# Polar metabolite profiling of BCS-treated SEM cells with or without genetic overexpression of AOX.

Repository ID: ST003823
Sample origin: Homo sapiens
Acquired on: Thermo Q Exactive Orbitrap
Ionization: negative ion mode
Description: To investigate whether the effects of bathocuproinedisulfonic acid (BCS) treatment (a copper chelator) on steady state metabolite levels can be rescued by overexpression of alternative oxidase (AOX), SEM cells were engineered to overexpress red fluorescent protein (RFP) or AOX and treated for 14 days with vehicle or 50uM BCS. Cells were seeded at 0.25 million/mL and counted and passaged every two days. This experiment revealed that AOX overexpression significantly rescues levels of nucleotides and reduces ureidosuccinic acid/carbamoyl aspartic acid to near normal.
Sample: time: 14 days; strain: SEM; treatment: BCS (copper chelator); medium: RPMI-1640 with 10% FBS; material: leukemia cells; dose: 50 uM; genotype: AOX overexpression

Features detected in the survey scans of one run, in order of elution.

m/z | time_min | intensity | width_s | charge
141.092 | 8.76 | 8.4e4 | 35 | -
144.111 | 8.76 | 8.1e4 | 30 | -
93.001 | 8.76 | 8.0e4 | 30 | -
127.040 | 8.76 | 7.3e4 | 32 | -
137.007 | 8.76 | 7.1e4 | 11 | -
395.047 | 8.76 | 6.5e4 | 6 | -
227.129 | 8.76 | 6.1e4 | 7 | -
399.042 | 8.76 | 5.8e4 | 25 | -
164.035 | 8.76 | 5.3e4 | 12 | -
145.087 | 8.76 | 5.3e4 | 30 | -
220.147 | 8.76 | 5.1e4 | 10 | -
75.009 | 8.79 | 8.4e5 | 41 | -
106.996 | 8.79 | 2.1e5 | 36 | -
169.087 | 8.79 | 1.2e5 | 35 | -
185.118 | 8.79 | 1.1e5 | 35 | -
155.071 | 8.79 | 7.7e4 | 30 | -
142.051 | 8.79 | 7.1e4 | 30 | -
200.986 | 8.79 | 7.1e4 | 29 | -
545.080 | 8.79 | 7.0e4 | 12 | -
144.002 | 8.79 | 6.6e4 | 10 | -
333.077 | 8.79 | 6.3e4 | 9 | -
100.987 | 8.79 | 5.8e4 | 26 | -
86.025 | 8.79 | 5.8e4 | 24 | -
397.081 | 8.79 | 5.5e4 | 20 | -
115.076 | 8.81 | 7.7e5 | 36 | -
401.057 | 8.81 | 7.5e5 | 21 | 1
364.056 | 8.81 | 5.7e5 | 14 | -
409.043 | 8.81 | 5.4e5 | 8 | -
71.014 | 8.81 | 4.5e5 | 11 | -
381.031 | 8.81 | 3.2e5 | 28 | 1
101.061 | 8.81 | 3.2e5 | 38 | -
245.030 | 8.81 | 2.6e5 | 13 | -
265.056 | 8.81 | 2.3e5 | 12 | 1
419.068 | 8.81 | 2.0e5 | 10 | -
435.078 | 8.81 | 1.9e5 | 9 | -
321.047 | 8.81 | 1.8e5 | 23 | -
408.046 | 8.81 | 1.4e5 | 10 | -
381.084 | 8.81 | 1.2e5 | 11 | -
381.048 | 8.81 | 1.1e5 | 5 | -
197.978 | 8.81 | 1.1e5 | 23 | -
407.063 | 8.81 | 1.1e5 | 10 | -
135.971 | 8.81 | 1.0e5 | 26 | -
138.986 | 8.81 | 9.9e4 | 32 | -
221.030 | 8.81 | 9.4e4 | 21 | -
172.958 | 8.81 | 9.3e4 | 26 | -
191.011 | 8.81 | 9.3e4 | 17 | -
249.171 | 8.81 | 9.1e4 | 13 | -
413.057 | 8.81 | 7.3e4 | 12 | -
124.988 | 8.81 | 6.9e4 | 17 | -
398.058 | 8.81 | 6.2e4 | 23 | -
241.145 | 8.81 | 5.9e4 | 36 | -
424.055 | 8.81 | 5.7e4 | 9 | -
425.087 | 8.81 | 5.5e4 | 12 | -
303.035 | 8.81 | 5.4e4 | 10 | -
351.038 | 8.81 | 5.1e4 | 9 | -
347.026 | 8.83 | 4.9e5 | 25 | -
88.040 | 8.84 | 6.6e5 | 10 | -
165.019 | 8.84 | 3.8e5 | 36 | -
95.980 | 8.84 | 1.8e5 | 35 | -
242.080 | 8.84 | 1.2e5 | 9 | -
205.160 | 8.84 | 1.2e5 | 33 | -
448.122 | 8.84 | 1.1e5 | 6 | -
219.071 | 8.84 | 9.2e4 | 6 | -
149.009 | 8.84 | 9.0e4 | 30 | -
458.902 | 8.84 | 9.0e4 | 22 | -
110.991 | 8.84 | 8.9e4 | 32 | -
430.112 | 8.84 | 6.4e4 | 6 | -
275.092 | 8.84 | 6.4e4 | 13 | -
386.122 | 8.86 | 5.5e4 | 6 | -
171.006 | 8.86 | 9.3e5 | 7 | -
439.148 | 8.86 | 7.6e5 | 8 | 1
318.096 | 8.86 | 5.8e5 | 9 | 1
256.096 | 8.86 | 2.2e5 | 8 | 1
74.991 | 8.86 | 1.9e5 | 33 | -
193.024 | 8.86 | 1.7e5 | 26 | -
197.022 | 8.86 | 1.7e5 | 7 | -
213.186 | 8.86 | 1.1e5 | 30 | -
292.072 | 8.86 | 8.3e4 | 7 | -
217.016 | 8.86 | 5.2e4 | 6 | -
506.095 | 8.88 | 7.6e4 | 6 | -
432.025 | 8.88 | 5.1e4 | 4 | -
192.023 | 8.89 | 8.9e5 | 18 | -
119.035 | 8.89 | 8.5e5 | 15 | -
349.059 | 8.89 | 6.8e5 | 6 | 1
664.119 | 8.89 | 4.9e5 | 10 | -
87.045 | 8.89 | 3.4e5 | 35 | -
115.040 | 8.89 | 3.1e5 | 36 | -
116.983 | 8.89 | 1.9e5 | 13 | -
348.062 | 8.89 | 1.9e5 | 6 | -
341.073 | 8.89 | 1.8e5 | 6 | -
207.015 | 8.89 | 1.5e5 | 7 | -
158.127 | 8.89 | 1.3e5 | 32 | -
389.034 | 8.89 | 1.3e5 | 4 | -
118.014 | 8.89 | 9.4e4 | 32 | -
250.144 | 8.89 | 8.9e4 | 33 | -
331.555 | 8.89 | 7.7e4 | 4 | -
327.034 | 8.89 | 7.0e4 | 6 | -
471.026 | 8.89 | 6.6e4 | 4 | -
366.068 | 8.89 | 6.6e4 | 3 | -
409.008 | 8.89 | 6.6e4 | 6 | -
405.048 | 8.89 | 6.5e4 | 7 | -
453.015 | 8.89 | 6.3e4 | 4 | -
382.985 | 8.89 | 5.8e4 | 7 | -
338.016 | 8.89 | 5.7e4 | 6 | -
265.163 | 8.89 | 5.5e4 | 4 | -
391.033 | 8.91 | 7.2e5 | 14 | -
383.986 | 8.91 | 2.0e5 | 10 | 1
372.031 | 8.91 | 1.8e5 | 7 | -
339.057 | 8.91 | 1.5e5 | 9 | -
319.048 | 8.91 | 8.5e4 | 6 | -
321.014 | 8.91 | 8.2e4 | 7 | -
356.031 | 8.91 | 6.9e4 | 4 | -
390.049 | 8.91 | 3.8e5 | 7 | -
129.092 | 8.91 | 3.5e5 | 36 | -
392.052 | 8.91 | 3.4e5 | 6 | -
381.981 | 8.91 | 3.0e5 | 15 | -
357.027 | 8.91 | 3.0e5 | 6 | -
278.998 | 8.91 | 2.3e5 | 6 | -
233.030 | 8.91 | 2.2e5 | 31 | -
264.160 | 8.91 | 1.8e5 | 34 | -
349.041 | 8.91 | 1.6e5 | 6 | -
366.040 | 8.91 | 1.6e5 | 6 | -
361.022 | 8.91 | 1.5e5 | 4 | -
371.066 | 8.91 | 1.5e5 | 9 | -
288.917 | 8.91 | 1.3e5 | 4 | -
347.043 | 8.91 | 1.3e5 | 4 | -
665.122 | 8.91 | 1.3e5 | 9 | -
389.053 | 8.91 | 1.1e5 | 6 | -
615.183 | 8.91 | 1.0e5 | 7 | 1
261.149 | 8.91 | 1.0e5 | 33 | -
269.248 | 8.91 | 8.8e4 | 18 | -
459.089 | 8.91 | 8.7e4 | 4 | -
291.160 | 8.91 | 8.5e4 | 4 | -
520.034 | 8.91 | 8.5e4 | 18 | -
560.018 | 8.91 | 7.7e4 | 6 | -
607.939 | 8.93 | 7.4e4 | 16 | 1
557.143 | 8.93 | 6.8e4 | 9 | -
433.131 | 8.93 | 6.3e4 | 7 | -
408.006 | 8.93 | 5.2e4 | 7 | -
365.036 | 8.94 | 1.2e6 | 8 | -
377.042 | 8.94 | 1.9e5 | 6 | -
242.176 | 8.94 | 1.7e5 | 4 | -
387.067 | 8.94 | 1.6e5 | 6 | -
235.170 | 8.94 | 1.6e5 | 18 | -
432.128 | 8.95 | 6.2e5 | 8 | -
396.961 | 8.95 | 3.2e5 | 6 | -
381.110 | 8.95 | 3.0e5 | 6 | -
386.066 | 8.96 | 5.9e5 | 13 | -
437.020 | 8.96 | 5.1e5 | 20 | -
456.087 | 8.96 | 4.3e5 | 14 | -
608.160 | 8.96 | 4.0e5 | 6 | -
487.200 | 8.96 | 1.9e5 | 19 | -
534.078 | 8.98 | 5.2e4 | 7 | -
271.004 | 8.98 | 9.4e5 | 9 | 1
126.003 | 8.98 | 8.3e5 | 4 | -
350.050 | 8.98 | 6.3e5 | 4 | -
284.268 | 8.98 | 3.6e5 | 7 | -
302.033 | 9.00 | 1.1e5 | 10 | -
499.050 | 9.00 | 1.0e5 | 9 | 1
489.068 | 9.00 | 7.2e4 | 13 | -
521.036 | 9.00 | 7.2e4 | 9 | -
229.976 | 9.01 | 1.1e6 | 16 | 1
353.993 | 9.01 | 7.4e5 | 7 | 1
301.043 | 9.01 | 4.8e5 | 9 | -
359.090 | 9.03 | 9.1e4 | 10 | -
506.038 | 9.03 | 6.2e4 | 19 | -
234.991 | 9.03 | 6.9e5 | 4 | -
249.022 | 9.03 | 5.7e5 | 9 | -
407.012 | 9.03 | 3.6e5 | 9 | -
419.010 | 9.05 | 9.4e4 | 34 | -
182.009 | 9.06 | 9.0e5 | 18 | -
357.027 | 9.06 | 3.2e5 | 4 | -
83.014 | 9.08 | 1.2e6 | 34 | -
351.103 | 9.10 | 2.2e5 | 25 | -
351.022 | 9.10 | 1.9e5 | 7 | 1
350.986 | 9.10 | 5.8e4 | 6 | -
175.315 | 9.11 | 9.9e5 | 16 | -
346.057 | 9.11 | 3.6e5 | 7 | 1
351.012 | 9.13 | 2.2e5 | 25 | 1
393.013 | 9.13 | 1.0e6 | 18 | 1
376.005 | 9.13 | 4.1e5 | 9 | 1
264.160 | 9.13 | 2.9e5 | 4 | -
392.064 | 9.15 | 1.0e5 | 9 | -
452.981 | 9.15 | 6.2e4 | 18 | -
73.029 | 9.16 | 9.1e5 | 28 | -
351.093 | 9.18 | 1.6e5 | 13 | -
351.116 | 9.18 | 9.7e4 | 16 | -
386.113 | 9.18 | 6.1e4 | 31 | -
522.087 | 9.18 | 4.4e5 | 7 | 1
272.089 | 9.20 | 3.9e5 | 47 | -
365.994 | 9.20 | 9.3e4 | 6 | -
536.077 | 9.20 | 5.2e4 | 32 | -
389.013 | 9.21 | 8.4e5 | 27 | -
117.008 | 9.21 | 8.1e5 | 12 | -
354.065 | 9.21 | 5.3e5 | 4 | -
333.067 | 9.21 | 5.3e5 | 4 | -
334.076 | 9.23 | 8.5e5 | 19 | -
88.012 | 9.23 | 6.1e5 | 24 | -
220.179 | 9.23 | 4.9e5 | 4 | -
529.085 | 9.23 | 3.0e5 | 4 | -
